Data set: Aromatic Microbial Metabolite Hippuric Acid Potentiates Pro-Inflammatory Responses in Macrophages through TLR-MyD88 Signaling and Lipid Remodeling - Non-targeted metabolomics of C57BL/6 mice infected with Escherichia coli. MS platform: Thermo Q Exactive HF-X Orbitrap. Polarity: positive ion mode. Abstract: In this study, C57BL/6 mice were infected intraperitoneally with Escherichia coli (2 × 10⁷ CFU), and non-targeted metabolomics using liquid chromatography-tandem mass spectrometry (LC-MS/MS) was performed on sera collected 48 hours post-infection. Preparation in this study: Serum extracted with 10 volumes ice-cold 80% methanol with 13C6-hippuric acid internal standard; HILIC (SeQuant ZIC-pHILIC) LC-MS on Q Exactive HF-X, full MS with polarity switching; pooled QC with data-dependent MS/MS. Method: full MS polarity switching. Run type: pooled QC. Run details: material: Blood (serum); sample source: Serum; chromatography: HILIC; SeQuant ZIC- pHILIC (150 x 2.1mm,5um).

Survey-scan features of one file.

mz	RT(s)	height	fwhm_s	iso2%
136.0485	256	2.7e5	17	-
162.0764	257	4.5e6	15	-
227.1255	257	3.8e6	13	-
88.0759	257	3.7e6	18	-
325.1544	257	1.4e6	16	-
208.0992	257	4.9e5	9	-
115.0635	258	3.4e6	17	-
352.1983	258	3.4e5	16	-
228.1235	258	2.9e5	85	-
317.1000	259	8.2e5	19	-
194.0850	260	6.1e6	24	-
114.0641	260	2.2e6	12	-
95.0606	260	1.2e6	24	-
137.0269	260	4.2e5	9	-
212.1023	260	4.2e5	34	-
157.0670	260	3.1e5	12	-
228.2326	260	2.8e5	31	-
220.1184	261	5.0e6	22	-
152.1285	261	4.1e6	15	-
210.1148	261	3.5e6	12	-
118.0501	261	2.9e6	19	-
181.0533	261	1.6e6	22	-
209.1184	261	7.9e5	12	-
114.0758	261	7.5e5	12	-
76.0395	261	6.6e5	18	-
193.0883	261	6.3e5	11	-
345.0873	261	5.7e5	30	-
208.0993	261	4.6e5	9	-
276.1810	261	4.0e5	31	-
283.1405	261	3.0e5	19	-
268.1565	261	2.9e5	13	-
141.1138	263	5.1e6	29	-
126.0665	263	1.7e6	19	-
194.0486	263	1.1e6	27	-
242.1139	263	7.1e5	16	-
114.0694	264	1.9e6	10	-
101.0407	264	7.4e5	15	-
354.1742	264	3.6e5	15	-
168.1234	265	5.9e6	16	-
218.1391	265	5.8e6	7	-
114.0763	265	6.5e5	8	-
219.1040	265	6.2e5	17	-
127.0564	265	5.4e5	16	-
145.0671	265	3.4e5	17	-
113.0600	265	3.3e5	24	-
397.2041	265	2.8e5	16	-
195.1231	266	6.6e6	11	-
201.0933	266	7.1e5	15	-
340.1778	266	6.7e5	17	-
191.0779	266	5.0e5	15	-
380.1775	266	3.0e5	11	-
104.1072	267	2.7e6	35	-
115.0868	267	1.2e6	22	-
381.1739	267	5.0e5	16	-
394.1997	267	4.6e5	15	-
102.1280	267	3.3e5	112	-
237.1145	268	5.7e6	16	-
253.1446	268	2.0e6	16	41
138.0553	268	1.7e6	33	-
259.0964	268	1.3e6	16	-
236.1181	268	1.3e6	17	-
398.2005	268	6.3e5	15	-
137.0774	268	4.1e5	15	-
115.0564	268	2.8e5	18	-
142.1172	269	3.9e5	100	-
115.0756	269	3.9e5	33	-
271.0929	269	3.7e5	21	-
258.1001	269	3.4e5	11	-
257.0851	269	3.4e5	24	-
166.0728	270	3.3e6	6	-
71.0494	271	3.9e6	9	-
130.0866	271	9.5e5	15	-
528.2634	271	4.2e5	17	-
152.1285	273	4.4e6	179	-
303.1226	273	3.6e6	15	-
118.0866	273	3.5e6	17	-
160.0972	273	2.0e6	15	-
159.0632	273	2.0e6	16	-
302.1263	273	8.8e5	15	-
120.0740	273	8.0e5	13	-
186.0937	273	6.5e5	20	21
82.0654	273	5.0e5	15	-
195.1232	274	6.3e6	12	-
158.1180	274	2.8e6	24	-
258.0816	274	1.3e6	24	-
112.0760	274	6.2e5	16	-
137.0780	274	6.2e5	9	-
215.1091	274	3.6e5	16	-
171.1132	275	7.3e6	49	-
298.1673	275	6.4e6	16	-
280.1443	275	4.5e6	15	42
71.0494	275	3.9e6	8	-
384.2041	275	3.3e6	18	-
263.1301	275	2.1e6	16	-
297.1709	275	1.5e6	16	44
252.1254	275	1.4e6	17	-
425.2001	275	1.2e6	16	-
383.2077	275	7.4e5	19	-
245.1196	275	6.3e5	15	-
424.2038	275	6.1e5	17	-
